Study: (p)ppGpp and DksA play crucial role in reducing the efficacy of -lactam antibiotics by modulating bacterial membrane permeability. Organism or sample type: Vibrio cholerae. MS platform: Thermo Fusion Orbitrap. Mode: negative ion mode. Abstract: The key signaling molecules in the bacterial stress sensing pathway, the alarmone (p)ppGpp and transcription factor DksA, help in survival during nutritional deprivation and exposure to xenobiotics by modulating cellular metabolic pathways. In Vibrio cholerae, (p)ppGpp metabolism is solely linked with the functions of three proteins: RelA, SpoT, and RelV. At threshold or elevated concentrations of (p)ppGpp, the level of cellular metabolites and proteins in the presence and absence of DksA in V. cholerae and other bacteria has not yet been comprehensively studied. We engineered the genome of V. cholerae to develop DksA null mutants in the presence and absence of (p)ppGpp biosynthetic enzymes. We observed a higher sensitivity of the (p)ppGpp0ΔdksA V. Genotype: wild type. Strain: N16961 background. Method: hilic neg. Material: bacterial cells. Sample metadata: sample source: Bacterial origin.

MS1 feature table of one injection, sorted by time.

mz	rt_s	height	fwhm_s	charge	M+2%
127.0011	1077	3.1e4	14	-	-
506.8055	1077	5.0e3	58	-	-
213.1496	1079	8.2e3	130	-	-
180.8399	1079	5.7e3	46	-	-
238.8011	1079	5.2e3	54	-	-
116.9723	1082	4.7e4	14	-	-
620.7565	1082	5.9e3	18	-	-
134.8945	1084	4.3e4	12	-	-
234.9759	1084	1.3e4	670	-	-
223.0824	1084	6.9e3	169	-	-
147.0297	1084	5.5e3	65	-	-
201.0255	1086	4.5e4	97	-	-
144.0745	1086	5.8e3	130	-	-
194.9556	1088	7.1e3	34	-	-
129.0556	1091	4.6e4	25	-	-
83.0249	1091	3.4e4	16	-	-
87.0198	1091	8.4e3	267	-	-
236.9714	1093	5.5e3	225	-	-
314.9803	1095	1.3e4	372	-	-
158.0821	1096	6.0e3	137	-	-
127.0011	1098	3.5e4	25	-	-
111.0086	1098	5.2e3	108	-	-
98.0246	1100	5.0e4	55	-	-
143.0712	1100	4.2e4	32	-	-
134.8945	1100	4.1e4	25	-	-
132.0301	1100	7.0e3	146	-	-
114.0559	1100	5.0e3	103	-	-
72.9929	1102	2.4e4	250	-	-
85.0042	1102	1.5e4	276	-	-
91.0035	1102	1.5e4	428	-	-
134.9444	1102	6.5e3	141	-	-
116.9723	1103	5.0e4	23	-	-
174.9924	1105	2.9e4	76	-	-
486.8899	1107	5.4e3	33	-	-
116.9723	1114	4.9e4	20	-	-
143.0712	1114	4.2e4	16	-	-
338.9890	1116	5.5e3	44	-	-
87.0086	1118	2.2e4	508	-	-
122.0246	1119	5.3e4	131	-	-
134.8945	1119	4.2e4	11	-	-
180.8399	1119	6.0e3	30	-	-
83.0249	1121	3.4e4	18	-	-
148.0614	1123	9.7e3	85	-	-
154.9472	1123	6.9e3	190	-	-
90.0195	1123	6.4e3	10	-	-
134.0471	1125	4.2e4	92	-	-
134.9444	1125	7.2e3	71	-	-
127.0011	1126	3.5e4	21	-	-
352.9451	1126	1.1e4	140	-	-
312.9269	1126	5.6e3	227	-	-
220.9710	1130	3.2e4	549	-	-
312.9327	1130	7.4e3	169	-	-
330.8982	1130	5.8e3	83	-	-
384.8672	1132	1.6e4	648	-	-
378.8647	1132	6.9e3	106	-	-
85.0293	1133	6.5e3	276	-	-
98.9667	1137	4.6e4	32	-	-
143.0712	1137	4.4e4	30	-	-
157.0869	1137	4.2e4	79	-	-
127.0011	1137	3.8e4	9	-	-
157.0617	1139	5.0e3	50	-	-
145.0869	1140	1.1e4	600	-	-
137.0243	1140	9.5e3	81	-	-
180.8398	1140	7.5e3	16	-	-
156.0012	1142	1.2e4	131	-	-
213.1860	1142	5.2e3	28	-	-
221.0667	1144	5.4e3	69	-	-
468.8679	1144	5.4e3	32	-	-
129.0556	1146	5.3e4	46	-	-
105.0192	1146	3.5e4	101	-	-
264.9609	1147	1.4e4	395	-	-
228.0083	1147	5.9e3	102	-	-
115.0399	1149	6.0e4	35	-	-
124.0402	1151	1.3e4	498	-	-
199.1340	1151	1.1e4	287	-	-
240.9164	1151	8.8e3	283	-	-
484.8420	1151	5.7e3	21	-	-
143.0712	1153	4.6e4	58	-	-
99.0086	1153	8.9e3	148	-	-
232.9791	1153	7.6e3	120	-	-
140.9860	1154	1.1e4	141	-	-
103.0399	1154	9.2e3	56	-	-
215.0328	1154	5.4e3	71	-	-
128.0352	1156	1.7e4	769	-	-
228.0045	1156	1.3e4	252	-	-
384.7838	1156	5.0e3	7	-	-
436.8706	1158	7.0e3	118	-	-
167.8775	1160	1.9e4	159	-	-
180.0877	1160	6.5e3	64	-	-
123.0279	1160	5.8e3	193	-	-
167.0713	1160	5.1e3	72	-	-
108.9018	1162	5.8e4	183	-	-
265.1481	1162	5.3e4	12	1	-
212.9893	1162	9.9e3	93	-	-
306.8535	1162	7.1e3	30	-	-
309.1748	1163	1.1e4	9	-	-
180.8399	1163	9.8e3	34	-	-
169.8746	1163	9.7e3	28	-	-
353.2006	1163	8.5e3	9	-	-
153.0304	1163	7.6e3	30	-	-
421.2268	1163	5.3e3	9	-	-
295.2280	1163	5.3e3	20	-	-
160.9113	1165	3.0e4	67	-	-
158.9117	1165	2.8e4	80	-	-
169.8771	1165	2.0e4	138	-	-
168.9805	1165	1.1e4	211	-	-
385.1015	1165	7.5e3	9	-	-
395.1303	1165	6.7e3	7	-	-
309.1532	1165	6.2e3	7	-	-
129.0556	1167	4.2e4	57	-	-
293.1795	1167	3.4e4	7	-	-
409.1459	1167	1.7e4	9	-	-
222.9681	1167	1.6e4	171	-	-
423.1616	1167	1.5e4	7	-	-
96.0089	1167	1.0e4	58	-	-
112.0402	1167	7.0e3	53	-	-
94.0296	1167	6.1e3	72	-	-
323.1688	1167	5.7e3	7	-	-
327.2543	1167	5.1e3	9	-	-
84.0089	1169	5.9e4	9	-	-
220.1469	1169	5.1e4	48	-	-
113.0355	1169	1.7e4	41	-	-
267.2331	1169	1.7e4	9	-	-
297.2437	1169	1.6e4	25	-	-
271.2281	1169	1.4e4	11	-	-
86.0246	1169	1.4e4	48	-	-
108.0201	1169	1.1e4	32	-	-
337.2057	1169	8.9e3	9	-	-
138.0307	1169	8.4e3	25	-	-
129.0304	1169	6.9e3	56	-	-
169.0618	1169	5.7e3	58	-	-
115.0147	1169	5.1e3	32	-	-
269.2488	1170	4.6e4	11	1	-
269.2124	1170	2.3e4	556	1	-
95.0249	1170	1.6e4	88	-	-
167.9832	1170	1.6e4	308	-	-
107.0249	1170	1.6e4	21	-	-
134.0358	1170	1.4e4	32	-	-
299.2594	1170	1.1e4	12	-	-
152.0464	1170	8.6e3	34	-	-
123.0198	1170	8.3e3	41	-	-
99.0198	1170	7.9e3	65	-	-
221.9707	1170	7.1e3	46	-	-
112.0038	1170	6.7e3	106	-	-
126.0194	1170	5.2e3	78	-	-
244.9612	1172	1.2e4	62	-	-
150.0308	1172	5.5e3	25	-	-
234.1501	1174	3.1e4	11	-	-
352.2132	1174	2.9e4	14	1	-
224.1657	1174	2.5e4	76	-	-
328.1687	1174	2.1e4	12	1	35
311.2958	1174	1.7e4	11	-	-
148.0515	1174	1.3e4	25	-	-
235.1214	1174	8.1e3	12	-	-
309.2801	1174	7.0e3	11	-	-
72.0089	1174	6.9e3	104	-	-
221.1547	1174	6.5e3	21	-	-
140.0464	1174	5.6e3	27	-	-
184.9943	1174	5.4e3	115	-	-
91.0300	1176	3.4e4	44	-	-
97.0406	1176	2.1e4	35	-	-
125.0355	1176	1.9e4	30	-	-
136.0515	1176	1.6e4	30	-	-
132.0566	1176	1.3e4	51	-	-
122.0358	1176	1.3e4	35	-	-
337.3114	1176	1.2e4	11	-	-
171.0676	1176	1.2e4	14	-	-
110.0358	1176	9.7e3	50	-	-
82.0296	1176	9.5e3	43	-	-
148.0259	1176	9.2e3	20	-	-
164.0208	1176	9.2e3	50	-	-
178.0621	1176	8.3e3	41	-	-
166.0621	1176	7.5e3	35	-	-
123.0562	1176	7.2e3	85	-	-
127.0511	1176	6.7e3	41	-	-
239.0598	1176	5.3e3	9	-	-
115.0511	1176	5.1e3	30	-	-
114.9360	1176	5.1e3	32	-	-
106.0409	1178	6.0e4	48	-	-
109.0406	1178	5.0e4	39	-	-
179.0381	1178	4.1e4	108	1	-
467.2442	1178	2.1e4	9	-	-
118.0409	1178	1.3e4	62	-	-
92.0252	1178	1.3e4	53	-	-
194.9058	1178	9.0e3	79	-	-
110.0246	1178	8.4e3	57	-	-
121.0405	1178	8.2e3	32	-	-
202.9604	1178	7.8e3	79	-	-
175.0625	1178	7.3e3	20	-	-
208.9944	1178	7.0e3	60	-	-
138.0671	1178	5.9e3	20	-	-
150.0672	1178	5.4e3	39	-	-
534.8479	1178	5.4e3	46	-	-
116.0252	1178	5.2e3	27	-	-
220.9710	1179	4.0e4	73	-	-
172.9578	1179	3.5e4	354	-	-
172.0628	1179	1.4e4	23	-	-
120.0566	1179	1.1e4	28	-	-
157.0519	1179	1.1e4	53	-	-
130.0409	1179	9.1e3	28	-	-
